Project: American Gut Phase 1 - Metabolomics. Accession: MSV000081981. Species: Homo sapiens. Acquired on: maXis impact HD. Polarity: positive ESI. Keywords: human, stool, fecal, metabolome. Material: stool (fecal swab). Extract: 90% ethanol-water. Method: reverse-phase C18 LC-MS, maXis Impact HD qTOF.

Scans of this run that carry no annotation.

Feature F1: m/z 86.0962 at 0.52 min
86.095	100
86.060	21

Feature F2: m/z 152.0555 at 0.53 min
152.058	100
89.060	33
135.031	27
110.036	11
129.101	7
111.043	5
107.071	4
136.016	4
136.039	4
130.980	4
104.076	4
121.067	4
111.967	4
137.965	4
141.029	3
146.034	3
135.064	3
136.103	3
109.047	3
107.960	3
130.024	3
128.024	2
134.048	2

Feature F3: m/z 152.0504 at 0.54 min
89.060	100
135.030	58
121.066	36
136.016	14
140.032	14
110.033	13
121.022	12
131.073	12
142.025	11
110.005	11
129.975	10
136.043	10

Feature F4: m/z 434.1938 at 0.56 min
434.190	100
169.097	16
137.045	12
175.113	11
323.156	10
285.027	10
272.140	9
127.089	8
257.201	8
392.183	8
416.178	8
238.020	7
332.068	7
278.109	7
315.201	7
407.246	7
258.139	7
390.224	7
226.958	6
278.259	6
144.084	6
200.031	6
272.341	6
201.069	6
239.105	6
432.201	6
187.071	5
173.042	5

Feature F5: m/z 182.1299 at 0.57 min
182.129	100
112.088	30
159.969	25
141.957	18
113.964	11
136.073	11
95.059	10
131.976	8
157.978	7
163.088	5
166.049	5
148.039	5
115.976	5
177.983	5
165.119	5
96.062	4
150.055	4
165.048	4
135.100	3
140.046	3
170.008	3
180.043	3
130.084	3
160.969	3
102.986	3
147.065	3
164.102	2
98.033	2

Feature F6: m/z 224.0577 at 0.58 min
162.056	100
163.059	16
206.049	8
134.059	6
170.021	5
189.061	5
196.112	4
164.024	4
184.091	4
149.018	4
180.108	4
178.125	4
81.068	3
152.068	3
206.088	3
108.036	3
119.051	3
151.073	3
163.038	3
189.010	3
129.997	3
144.044	3
159.963	3
178.091	3
200.969	3
148.075	2
153.042	2

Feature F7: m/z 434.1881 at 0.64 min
434.188	100
169.097	10
201.072	7
257.199	4
392.180	3
324.167	3
127.086	3
323.157	3
151.088	3
389.159	3
303.079	3
166.088	3
375.153	3
222.163	2
240.171	2
416.192	2
230.135	2
224.068	2
354.123	2
173.149	2
193.004	2
232.084	2
260.966	2
282.148	2
324.095	2
172.127	2
392.039	2
267.183	2

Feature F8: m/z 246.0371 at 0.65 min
246.036	100
158.093	99
228.136	71
175.117	62
116.070	43
186.115	39
140.108	28
112.086	26
115.088	21
230.103	20
200.090	19
227.152	18
185.106	16
88.082	15
229.106	14
122.056	13
145.135	13
231.988	13
84.080	12
102.038	11
113.070	11
114.090	11
150.058	11
138.084	11
176.125	10
200.058	10
228.949	10
244.116	10

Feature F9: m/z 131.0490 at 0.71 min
103.054	100
131.051	40
86.097	29
104.056	15
122.017	6

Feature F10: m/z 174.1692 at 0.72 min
86.095	100
156.138	80
174.166	54
115.085	13
100.075	10
156.865	9
131.116	8
87.042	8
154.052	7
130.065	6
172.150	6
144.044	6
87.100	5
129.990	5
110.010	5
157.143	5

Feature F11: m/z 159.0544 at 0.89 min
100.075	100
142.086	17
113.962	13
128.951	9
146.065	8
97.967	7
106.987	5
124.995	5
137.046	5
116.973	4
123.081	4
147.872	4
123.946	4
153.958	4
125.959	4

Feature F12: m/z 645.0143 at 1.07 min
645.014	100
641.999	42
383.969	27
534.065	26
643.313	26
485.989	24
487.981	24
511.936	23
642.199	23
240.084	22
247.938	22
272.990	22
343.803	22
166.995	21
528.218	21
622.040	21
141.987	20
350.037	20
519.368	20
460.846	19
603.095	18
642.151	18
183.030	17
437.092	17
605.014	17
170.020	15
468.909	15
439.106	13

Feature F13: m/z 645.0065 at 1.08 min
645.012	100
526.805	68
549.345	62
412.991	58
470.997	58
316.988	55
436.947	55
233.942	53
261.019	53
245.932	51
527.061	49
269.165	47
313.921	43
471.314	43
355.909	41
474.441	41
497.546	40
503.021	40
528.229	40
610.885	40
437.964	34
267.988	30

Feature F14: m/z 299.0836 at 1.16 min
136.062	100
119.039	20
97.027	17
152.060	14
299.087	14
297.124	13
137.067	11
240.084	10
203.137	9
255.176	9
153.069	8
258.079	8
186.098	8
283.181	8
220.141	7
211.052	6
297.151	6
97.101	6
141.089	6
93.072	6
250.942	6
124.993	6
248.945	6
233.124	5
264.097	5
278.053	5
150.076	5
176.089	5

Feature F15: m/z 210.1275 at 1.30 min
165.120	100
176.902	100
147.104	91
181.952	91
116.001	89
187.027	89
129.104	86
134.013	86
148.112	86
84.044	80
119.029	77
133.878	77
149.104	71
198.039	69
192.104	66
190.997	63
166.020	54
152.951	49
150.108	46

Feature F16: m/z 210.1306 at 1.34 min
210.130	100
150.113	58
149.108	56
187.012	49
136.072	46
204.973	38
119.058	37
135.117	35
181.084	35
169.083	34
82.943	28
184.062	27
163.123	24
185.989	24

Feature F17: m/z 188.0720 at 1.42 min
145.133	100
128.106	60
86.095	34
142.031	27
87.099	16
146.058	14
181.957	12
182.966	11
188.072	11
80.048	10
186.138	9
176.020	8
114.973	8
118.071	8
127.095	8
163.940	7
110.069	7
114.065	7
128.936	7
170.126	6
177.979	6
165.090	5
130.153	5
170.059	5

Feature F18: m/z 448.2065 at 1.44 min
448.203	100
407.202	26
193.046	11
280.856	10
428.029	10
389.184	10
229.012	10
395.198	10
400.957	9
433.198	9
260.126	8
357.186	8
191.036	8
215.083	8
304.184	8
199.110	7
303.182	7
288.876	7
274.938	7
329.073	7
420.781	7
243.037	6
308.877	6
371.106	6
408.210	6
409.216	6
365.149	6
444.124	6

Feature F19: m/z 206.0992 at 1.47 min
188.071	100
146.060	43
144.083	10
159.091	9
170.062	9
189.070	9
132.081	8
147.063	7
140.078	4
143.073	3
118.063	3
157.032	3
117.007	3
119.066	2
188.871	2
183.010	2
206.103	2
135.007	2
84.080	2
117.059	2
190.070	2
183.097	2
185.096	2
177.048	1
178.047	1
130.068	1
115.054	1
202.000	1

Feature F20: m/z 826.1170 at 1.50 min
622.032	100
205.097	20
188.072	20
206.103	10
623.040	10
539.991	8
393.968	7
493.121	6
146.058	4
582.931	4
583.681	4
556.942	4
644.015	4
413.965	4
624.030	4
798.010	4
518.539	3
203.128	3
391.960	3
625.028	3
171.062	3
288.930	3
412.014	3
560.831	3
227.992	3
245.935	3
252.973	3
463.854	3

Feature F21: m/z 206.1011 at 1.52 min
188.071	100
146.060	34
189.075	17
144.081	7
170.062	6
147.063	6
159.090	6
142.065	4
132.083	3
118.062	3
160.074	2
115.053	2
144.061	2
117.067	2
143.074	1
130.065	1
125.026	1
145.084	1
133.083	1
187.118	1
84.957	1
196.815	1
196.113	1

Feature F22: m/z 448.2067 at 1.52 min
448.209	100
337.191	15
183.112	13
406.182	13
306.125	13
130.067	9
186.081	9
231.999	7
349.167	7
187.108	7
142.992	7
215.082	7
299.123	7
250.048	7
97.067	6
285.171	6
272.151	6
272.946	6
342.744	6
382.908	6
421.368	6
257.035	6
404.211	6
169.095	5
230.133	5
248.020	5
357.094	5
392.170	5

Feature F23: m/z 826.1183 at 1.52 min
622.029	100
205.097	37
188.071	24
623.034	10
203.117	8
540.007	8
146.058	6
413.973	6
207.102	5
735.363	5
309.958	4
464.821	4
542.007	4
290.929	4
279.075	4
144.049	4
186.100	4
118.062	4
189.076	4
248.913	4
448.923	4
526.742	4
430.982	4
578.866	4
155.061	4
332.951	4
478.953	4
641.901	4

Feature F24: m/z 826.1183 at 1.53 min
622.029	100
205.098	29
188.070	23
623.029	12
206.101	8
540.017	6
118.063	4
352.956	4
624.031	4
331.952	3
132.081	3
203.814	3
737.059	3
393.981	3
621.047	3
644.029	3
540.999	3
659.124	3
678.014	3
203.052	2
170.064	2
507.423	2
508.159	2
290.934	2
291.943	2
333.952	2
622.305	2
132.101	2

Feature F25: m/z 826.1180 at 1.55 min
622.031	100
205.097	33
188.070	22
623.028	12
540.004	8
558.012	6
477.988	6
475.996	4
146.062	4
545.074	4
351.958	3
189.074	3
568.983	3
629.160	2
255.001	2
466.956	2
791.101	2
186.089	2
508.218	2
622.978	2
696.559	2
204.973	2
344.068	2
373.966	2
197.101	2
207.101	2
602.005	2
624.020	2

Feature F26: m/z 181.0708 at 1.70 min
181.071	100
177.981	14
177.045	12
124.051	11
125.965	11
157.928	10
84.958	8
86.097	8
162.090	8
172.116	8
102.969	6
141.957	6
156.973	6
161.060	6
111.965	6
159.968	5
179.027	5

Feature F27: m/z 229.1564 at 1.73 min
116.071	100
229.153	86
86.095	42
132.096	15
185.162	15
211.110	15
186.954	12
117.072	12
213.151	11
183.087	11
189.119	10
153.067	10
219.159	8
179.039	8
204.963	8
205.070	8
193.130	8
205.017	7
181.950	7
122.062	6
193.100	6
182.118	6
195.159	6
155.103	6
152.968	6
161.096	5
169.103	5
194.037	5

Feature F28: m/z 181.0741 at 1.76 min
181.072	100
157.971	13
97.969	10
124.051	9
136.075	7
96.072	6
120.058	6
129.100	5
156.008	5
113.963	4
135.045	4
140.079	4
111.120	4
141.956	3
179.112	3

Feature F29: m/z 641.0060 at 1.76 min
641.011	100
521.516	93
593.023	91
602.002	91
225.101	80
382.077	76
345.003	73
122.039	67
228.904	67
599.885	58
386.811	56
356.145	53
517.903	53
530.706	53
245.938	49
323.009	49
351.059	49
639.152	49
308.938	47
340.223	44
318.037	42
509.071	42
370.836	40
444.848	40
556.152	40
293.155	38
638.249	38
523.005	36

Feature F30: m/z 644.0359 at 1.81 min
641.011	100
226.099	73
320.817	67
520.343	67
229.011	65
572.083	64
277.107	62
416.238	60
616.813	60
388.989	56
344.087	55
601.924	55
362.992	49
464.057	47
499.182	47
516.125	45
536.354	45
318.041	44
393.978	44
404.161	44
467.997	42
641.520	42
400.896	40
539.179	40
560.984	40
581.007	40
608.927	40
167.017	38
